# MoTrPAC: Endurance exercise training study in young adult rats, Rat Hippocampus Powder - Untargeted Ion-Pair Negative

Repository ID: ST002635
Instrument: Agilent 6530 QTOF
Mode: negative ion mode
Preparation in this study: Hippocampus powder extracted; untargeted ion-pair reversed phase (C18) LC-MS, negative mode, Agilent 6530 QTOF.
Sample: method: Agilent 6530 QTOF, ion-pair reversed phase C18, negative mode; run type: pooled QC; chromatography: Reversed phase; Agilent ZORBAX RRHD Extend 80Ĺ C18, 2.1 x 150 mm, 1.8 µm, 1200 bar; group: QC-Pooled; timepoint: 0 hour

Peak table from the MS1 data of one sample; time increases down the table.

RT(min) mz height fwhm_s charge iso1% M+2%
5.57 471.053 1.1e3 5 - - -
5.59 444.092 1.2e3 5 - - -
5.59 254.990 1.0e3 8 - - -
5.61 628.884 1.3e3 9 - - -
5.61 796.971 1.1e3 11 - - -
5.61 447.019 1.0e3 7 - - -
5.62 596.942 3.2e3 11 1 40 -
5.62 630.897 1.6e3 7 - - -
5.62 632.912 1.1e3 7 1 50 -
5.64 794.960 1.4e3 12 - - -
5.64 117.020 1.1e3 13 - - -
5.66 648.199 2.2e3 6 - - -
5.66 422.927 1.7e3 20 - - -
5.66 723.973 1.5e3 12 - - -
5.66 895.979 1.4e3 8 - - -
5.67 1094.010 4.6e3 4 1 33 -
5.67 129.019 4.4e3 7 - - -
5.67 1062.013 2.7e3 5 - - -
5.67 112.988 2.6e3 7 - - -
5.67 142.999 2.1e3 11 - - -
5.67 111.009 1.9e3 4 - - -
5.67 721.964 1.5e3 10 - - -
5.67 351.058 1.3e3 7 - - -
5.67 691.029 1.1e3 9 - - -
5.69 326.110 4.7e3 7 1 25 -
5.69 494.021 2.4e3 12 - - -
5.69 738.202 2.3e3 7 1 31 -
5.69 115.004 1.9e3 9 - - -
5.69 59.015 1.6e3 9 - - -
5.69 401.953 1.5e3 14 - - -
5.69 917.966 1.0e3 8 - - -
5.71 99.009 2.6e3 10 - - -
5.71 135.030 2.0e3 7 - - -
5.71 1109.305 1.4e3 6 1 38 49
5.71 815.039 1.3e3 6 - - -
5.71 538.018 1.2e3 10 - - -
5.71 471.106 1.1e3 5 - - -
5.71 699.035 1.1e3 8 - - -
5.72 141.017 1.4e3 8 - - -
5.72 813.028 1.3e3 5 - - -
